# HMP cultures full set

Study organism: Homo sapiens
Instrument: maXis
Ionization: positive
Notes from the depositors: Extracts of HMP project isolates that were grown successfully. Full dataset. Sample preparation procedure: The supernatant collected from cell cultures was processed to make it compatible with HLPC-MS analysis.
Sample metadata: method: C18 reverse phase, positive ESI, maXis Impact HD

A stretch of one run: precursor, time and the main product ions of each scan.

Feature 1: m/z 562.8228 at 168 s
118.0814 (47), 120.0760 (50), 171.1467 (64), 195.1116 (18), 199.1064 (42), 199.1432 (44), 217.1322 (39), 227.1028 (51), 245.1246 (30), 292.1654 (23), 340.6923 (20), 342.1817 (36), 344.1824 (100), 455.2663 (28)

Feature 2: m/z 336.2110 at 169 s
86.0898 (49), 98.0528 (11), 120.0767 (100), 121.0808 (8), 132.0976 (41), 167.1155 (12), 171.1474 (24), 183.1295 (27), 195.1104 (13), 199.1430 (14), 217.1333 (6), 245.1305 (6), 296.1977 (8), 314.1817 (11)

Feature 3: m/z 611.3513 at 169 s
84.0380 (7), 86.0903 (16), 101.0652 (8), 120.0761 (14), 169.1322 (22), 195.1115 (8), 197.1279 (27), 229.1552 (17), 245.1139 (100), 246.1152 (13), 296.1991 (15), 342.1815 (8), 395.2685 (8), 583.3270 (13)

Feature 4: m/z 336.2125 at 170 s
86.0908 (62), 98.0544 (11), 120.0766 (100), 132.0973 (32), 167.1193 (12), 171.1465 (9), 182.1154 (11), 183.1284 (13), 199.1422 (8), 201.1210 (7), 212.1108 (10), 217.1331 (17), 294.1830 (13), 296.1913 (7)

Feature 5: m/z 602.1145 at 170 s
116.0368 (40), 120.0462 (15), 167.0365 (19), 217.0781 (75), 229.0960 (13), 245.0656 (48), 263.0708 (12), 340.0477 (67), 341.0498 (13), 360.1015 (100), 361.1053 (20), 459.0910 (39), 460.0952 (12), 487.0791 (24)

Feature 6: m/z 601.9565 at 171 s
116.0064 (44), 120.0149 (30), 144.0251 (46), 166.9938 (24), 217.0210 (80), 229.0363 (39), 245.0019 (50), 339.9616 (54), 344.0061 (47), 360.0080 (100), 361.0109 (25), 458.9727 (34), 486.9521 (28), 583.0248 (32)

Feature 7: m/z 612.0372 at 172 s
86.0454 (25), 120.0134 (26), 171.0576 (38), 173.9727 (60), 199.0385 (79), 217.0183 (35), 226.9845 (33), 229.0350 (40), 244.9896 (33), 287.0013 (41), 298.0589 (22), 342.0023 (26), 344.0044 (100), 583.0245 (36)

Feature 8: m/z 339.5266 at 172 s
86.0450 (14), 106.9997 (5), 116.0053 (78), 167.9872 (6), 183.0002 (9), 185.0071 (26), 194.9886 (36), 197.0004 (6), 212.0054 (100), 213.0098 (16), 222.9693 (7), 223.9690 (7), 239.9899 (6), 325.0321 (11)

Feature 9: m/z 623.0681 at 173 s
86.0522 (5), 156.0301 (4), 167.0052 (4), 212.0090 (23), 229.0534 (100), 230.0559 (13), 281.0271 (18), 309.0098 (13), 326.0643 (5), 327.0672 (5), 395.0202 (15), 440.0598 (16), 606.0486 (19), 607.0478 (7)

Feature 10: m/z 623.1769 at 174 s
86.0684 (6), 183.0984 (6), 212.0455 (22), 217.0770 (6), 229.0937 (100), 230.0528 (8), 230.0974 (12), 281.0738 (14), 309.0634 (8), 326.1177 (6), 395.0891 (15), 440.1373 (11), 606.1550 (18), 607.1564 (8)

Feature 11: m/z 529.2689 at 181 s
130.0614 (44), 131.0641 (3), 158.0574 (5), 211.1431 (3), 227.1178 (89), 228.1206 (13), 229.1553 (27), 230.1516 (3), 255.1128 (100), 256.1170 (16), 283.1088 (56), 284.1126 (8), 380.1658 (15), 381.1653 (4)

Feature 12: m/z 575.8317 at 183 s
86.0904 (29), 98.0897 (22), 120.0764 (30), 197.1644 (59), 199.1057 (21), 215.1358 (13), 217.1320 (19), 225.1581 (31), 227.1040 (35), 245.1196 (17), 342.1806 (18), 344.1827 (100), 345.1865 (13), 455.2657 (23)

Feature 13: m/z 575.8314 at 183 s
86.0893 (38), 120.0760 (63), 126.0501 (24), 195.1104 (23), 197.1655 (48), 199.1058 (38), 217.1317 (25), 225.1598 (45), 227.1015 (39), 229.1531 (28), 245.1155 (25), 342.1820 (39), 344.1843 (100), 455.2675 (29)

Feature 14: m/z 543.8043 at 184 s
86.0911 (21), 116.0666 (100), 120.0521 (22), 120.0750 (9), 215.1387 (8), 229.1542 (28), 233.1384 (36), 234.1404 (10), 244.1274 (10), 245.1284 (10), 261.1345 (15), 310.1426 (11), 473.2812 (15), 474.2756 (11)

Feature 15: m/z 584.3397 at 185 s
116.0646 (12), 146.0308 (12), 164.0438 (24), 183.1456 (25), 197.1610 (13), 211.1437 (29), 229.1521 (12), 231.1204 (28), 259.1190 (12), 263.1368 (27), 326.2101 (38), 356.1732 (26), 360.1935 (100), 361.1966 (29)

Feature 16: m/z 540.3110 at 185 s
86.0898 (73), 116.0656 (100), 120.0767 (38), 132.0989 (60), 169.1311 (93), 197.1237 (42), 215.1405 (32), 229.1550 (60), 233.1401 (37), 295.1884 (51), 296.1960 (41), 473.2815 (94), 492.3106 (39), 508.2768 (43)

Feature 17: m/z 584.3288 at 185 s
86.0896 (15), 116.0658 (35), 146.0317 (13), 164.0429 (17), 183.1481 (20), 211.1409 (27), 231.1234 (50), 232.1222 (12), 259.1170 (40), 263.1335 (30), 326.2090 (43), 356.1741 (29), 360.1948 (100), 361.1952 (24)

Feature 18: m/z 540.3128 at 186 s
86.0907 (33), 120.0759 (51), 132.0972 (44), 169.1318 (50), 215.1374 (31), 229.1527 (38), 251.1385 (68), 279.1320 (48), 295.1910 (42), 296.1979 (31), 310.1380 (31), 342.1818 (42), 409.2086 (45), 473.2755 (100)

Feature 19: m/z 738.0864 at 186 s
86.0900 (43), 120.0753 (44), 167.1146 (31), 183.1484 (35), 215.1387 (29), 226.1544 (36), 227.0998 (32), 229.1193 (36), 229.1533 (68), 245.1117 (27), 254.1491 (54), 326.2044 (30), 344.1823 (100), 583.3266 (64)

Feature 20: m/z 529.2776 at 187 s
116.0627 (3), 120.0760 (4), 132.0523 (4), 160.0486 (11), 178.0585 (45), 179.0614 (3), 188.0452 (6), 206.0560 (41), 207.0584 (7), 229.1536 (100), 230.1584 (11), 273.1342 (49), 274.1398 (5), 301.1332 (10)

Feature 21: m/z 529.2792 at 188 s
116.0631 (5), 160.0467 (4), 178.0585 (25), 188.0439 (7), 206.0565 (14), 207.0579 (4), 215.1374 (8), 229.1536 (100), 230.1586 (11), 255.1157 (3), 273.1342 (36), 274.1370 (5), 301.1273 (4), 376.2207 (3)

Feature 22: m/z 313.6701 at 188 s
86.0893 (19), 116.0663 (33), 117.0665 (7), 132.0541 (7), 160.0466 (14), 178.0584 (88), 179.0612 (12), 188.0426 (17), 206.0546 (62), 217.0739 (6), 255.1156 (5), 273.1344 (100), 274.1366 (12), 301.1299 (36)

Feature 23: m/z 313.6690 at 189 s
86.0891 (23), 116.0651 (81), 117.0680 (7), 132.0501 (8), 160.0477 (14), 178.0585 (100), 183.1432 (10), 186.0987 (6), 188.0406 (12), 206.0554 (56), 273.1339 (83), 274.1337 (20), 301.1290 (46), 302.1315 (10)

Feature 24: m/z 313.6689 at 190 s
81.0621 (7), 86.0891 (19), 116.0659 (94), 132.0497 (7), 160.0471 (17), 178.0585 (75), 179.0645 (8), 188.0426 (8), 200.1590 (8), 206.0547 (46), 273.1345 (100), 274.1364 (8), 301.1290 (67), 302.1357 (11)

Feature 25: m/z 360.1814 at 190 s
155.0686 (39), 156.0774 (47), 168.0782 (51), 170.0949 (36), 214.0840 (24), 254.1546 (26), 258.1453 (30), 270.1483 (68), 282.1488 (42), 296.1679 (21), 300.1600 (75), 314.1711 (24), 324.1570 (18), 360.1842 (100)

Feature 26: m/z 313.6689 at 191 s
90.0498 (14), 116.0654 (100), 154.1569 (11), 169.0537 (17), 178.0578 (73), 183.1301 (12), 200.1629 (38), 201.1710 (19), 206.0523 (32), 273.1378 (98), 273.1828 (13), 300.1201 (16), 301.1324 (45), 302.1518 (15)

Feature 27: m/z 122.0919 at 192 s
79.0472 (13), 91.0462 (10), 105.0637 (100), 122.0928 (11)

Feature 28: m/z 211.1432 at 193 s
86.0902 (11), 98.0557 (15), 98.0929 (6), 114.0838 (6), 116.0950 (5), 128.0669 (4), 138.1258 (11), 154.0659 (7), 155.1571 (5), 174.9704 (6), 183.1461 (11), 184.1579 (9), 185.1593 (6), 211.1415 (100)

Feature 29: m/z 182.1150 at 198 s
83.0462 (19), 84.0391 (13), 84.9538 (15), 94.0581 (12), 110.0656 (12), 125.0694 (13), 136.1072 (69), 141.9545 (14), 153.1260 (17), 153.1387 (19), 155.0626 (15), 155.1121 (20), 165.0495 (15), 182.1155 (100)

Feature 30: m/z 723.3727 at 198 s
86.0899 (15), 222.0551 (19), 229.1516 (64), 230.1139 (22), 236.1381 (24), 245.1138 (18), 258.0660 (21), 285.0823 (61), 326.2061 (100), 327.2098 (22), 370.1752 (27), 398.1693 (31), 402.1230 (14), 582.3107 (14)

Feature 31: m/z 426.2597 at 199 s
86.0930 (11), 87.0834 (5), 116.0669 (10), 139.1200 (5), 156.1033 (6), 195.0900 (14), 207.0875 (6), 215.1382 (100), 216.1135 (5), 309.1833 (15), 367.1616 (6), 402.1671 (6), 408.3272 (5), 424.2319 (15)

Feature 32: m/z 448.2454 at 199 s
86.0882 (7), 136.0312 (8), 179.0773 (9), 184.0730 (7), 212.0857 (8), 237.1246 (9), 291.9478 (8), 301.1858 (9), 327.0786 (8), 349.1632 (14), 377.3740 (7), 392.1797 (11), 446.3064 (8), 448.2421 (100)

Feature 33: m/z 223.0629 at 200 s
105.0659 (16), 108.9448 (19), 120.0783 (51), 126.0262 (14), 140.9907 (21), 161.9721 (20), 164.0684 (13), 189.0262 (21), 191.0046 (30), 193.0838 (13), 196.9700 (13), 207.0374 (24), 209.0140 (26), 223.0634 (100)

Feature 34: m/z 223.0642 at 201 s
134.0921 (18), 150.0228 (17), 152.0162 (16), 154.1252 (26), 162.9960 (19), 170.0627 (23), 184.9985 (19), 196.9699 (19), 198.9568 (44), 205.1650 (18), 207.0329 (49), 209.0109 (37), 211.7722 (26), 223.0607 (100)

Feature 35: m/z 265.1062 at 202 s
96.0393 (9), 120.0751 (8), 166.0844 (9), 218.1523 (7), 223.1801 (23), 229.1597 (10), 236.0978 (8), 265.1038 (100)

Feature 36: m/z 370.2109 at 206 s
86.0887 (19), 178.0568 (100), 188.0362 (16), 206.0598 (15), 229.1571 (91), 251.0882 (19), 256.1194 (18), 273.1289 (64), 276.9248 (18), 285.1111 (15), 301.1222 (33), 303.0658 (15), 338.1720 (20), 347.0969 (18)

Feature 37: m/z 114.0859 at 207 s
100.9369 (13), 108.9542 (14), 110.8741 (5), 114.0847 (100)

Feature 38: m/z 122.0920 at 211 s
79.0480 (4), 103.0419 (3), 105.0645 (100), 106.0677 (10), 122.0902 (12)

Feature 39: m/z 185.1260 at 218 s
86.0509 (11), 86.0871 (40), 112.9177 (18), 140.1044 (29), 148.0367 (21), 149.0476 (16), 152.0483 (13), 160.9753 (31), 163.1082 (13), 163.9538 (15), 165.0233 (16), 167.0168 (18), 167.9498 (18), 185.1275 (100)

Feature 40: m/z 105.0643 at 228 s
79.0327 (5), 79.0491 (13), 95.0394 (11), 105.0626 (100)

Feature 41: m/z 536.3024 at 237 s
83.0409 (3), 105.0643 (85), 119.0813 (56), 120.0832 (7), 122.0924 (100), 123.0952 (12), 135.0751 (10), 169.0184 (3), 263.1172 (4), 281.1396 (3), 283.1425 (4), 415.2200 (14), 452.2397 (3), 499.5160 (4)

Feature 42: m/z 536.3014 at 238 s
79.0465 (4), 105.0640 (56), 106.0671 (9), 107.0839 (3), 119.0815 (65), 120.0844 (5), 122.0917 (100), 123.0944 (11), 135.0756 (3), 281.1361 (6), 295.1095 (3), 415.2079 (8), 416.2256 (5), 534.2630 (3)

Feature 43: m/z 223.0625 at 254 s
108.0475 (28), 120.0758 (27), 150.0864 (37), 153.1689 (34), 171.0347 (53), 173.0251 (48), 181.1167 (41), 190.9980 (29), 195.1189 (33), 199.0130 (28), 206.9652 (28), 209.0144 (100), 217.0188 (34), 223.0627 (94)

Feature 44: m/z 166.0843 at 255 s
78.9600 (15), 84.9519 (54), 102.9613 (8), 103.0432 (13), 112.9625 (6), 120.0755 (100), 139.1173 (10), 143.9934 (21), 149.0062 (14), 149.1033 (15), 152.9727 (10), 155.1469 (12), 162.0043 (5), 166.0847 (40)

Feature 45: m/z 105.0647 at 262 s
77.0281 (10), 79.0492 (9), 95.0433 (9), 103.0470 (12), 105.0656 (100)

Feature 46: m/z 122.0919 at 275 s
79.0483 (10), 103.0455 (2), 105.0640 (100), 106.0663 (7), 122.0916 (20)

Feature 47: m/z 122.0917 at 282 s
79.0470 (3), 88.0157 (3), 98.9855 (4), 103.0479 (5), 105.0643 (100), 106.0686 (11), 108.0169 (3), 122.0918 (22)

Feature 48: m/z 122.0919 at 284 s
79.0495 (8), 103.0461 (4), 104.9428 (3), 105.0367 (3), 105.0630 (100), 106.0661 (11), 122.0896 (17)

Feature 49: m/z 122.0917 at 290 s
79.0485 (5), 97.0228 (5), 105.0640 (100), 106.0653 (14), 122.0932 (20)

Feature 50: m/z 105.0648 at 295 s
77.0331 (10), 79.0498 (9), 103.0456 (18), 105.0651 (100)

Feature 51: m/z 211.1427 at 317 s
80.0396 (4), 86.0895 (22), 87.0975 (8), 114.0892 (12), 138.1229 (8), 149.0119 (6), 154.0717 (8), 166.1156 (8), 183.1489 (11), 185.0731 (9), 211.1394 (100)

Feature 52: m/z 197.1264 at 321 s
98.0515 (5), 124.1096 (5), 154.0688 (4), 169.0607 (3), 169.0972 (4), 169.1278 (12), 169.1483 (4), 170.0692 (6), 174.9878 (4), 192.9831 (3), 197.1285 (100)

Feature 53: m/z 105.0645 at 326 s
79.0450 (5), 97.0044 (10), 105.0649 (100)

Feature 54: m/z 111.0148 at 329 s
86.9959 (23), 87.9985 (59), 94.9708 (9), 96.0052 (31), 97.0037 (100), 97.0235 (20), 98.0045 (20), 99.0079 (15), 106.0091 (46), 106.0297 (15), 107.0069 (16)

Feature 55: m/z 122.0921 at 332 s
79.0462 (3), 98.0031 (2), 103.0446 (3), 105.0640 (100), 106.0685 (13), 122.0909 (20)

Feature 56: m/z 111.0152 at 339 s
83.9890 (18), 86.9957 (41), 87.9969 (50), 95.9950 (13), 97.0037 (100), 98.0016 (59), 106.0083 (63), 107.0078 (29), 109.0123 (11)

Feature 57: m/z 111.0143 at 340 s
83.0406 (8), 86.9956 (10), 87.9970 (26), 88.0176 (28), 89.0975 (9), 94.0241 (11), 96.0012 (24), 97.0041 (79), 98.0023 (13), 106.0090 (100)

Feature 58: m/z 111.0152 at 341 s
78.9911 (8), 86.9986 (8), 88.0176 (10), 91.9992 (8), 95.9988 (4), 96.9717 (10), 97.0028 (100), 97.0825 (5), 100.0099 (7), 106.0131 (9), 107.0107 (35), 109.0358 (14)

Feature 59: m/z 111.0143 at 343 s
79.0100 (6), 83.9908 (7), 86.9973 (20), 87.9960 (24), 88.9951 (10), 91.0038 (5), 96.0034 (5), 97.0039 (100), 98.0047 (12), 100.0035 (7), 106.0072 (34), 106.0781 (4), 107.0063 (10)

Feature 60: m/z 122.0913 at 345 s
75.9606 (4), 79.0459 (11), 88.0152 (6), 95.0607 (5), 97.0203 (5), 103.0455 (3), 105.0394 (15), 105.0639 (100), 106.0680 (7), 122.0911 (11)
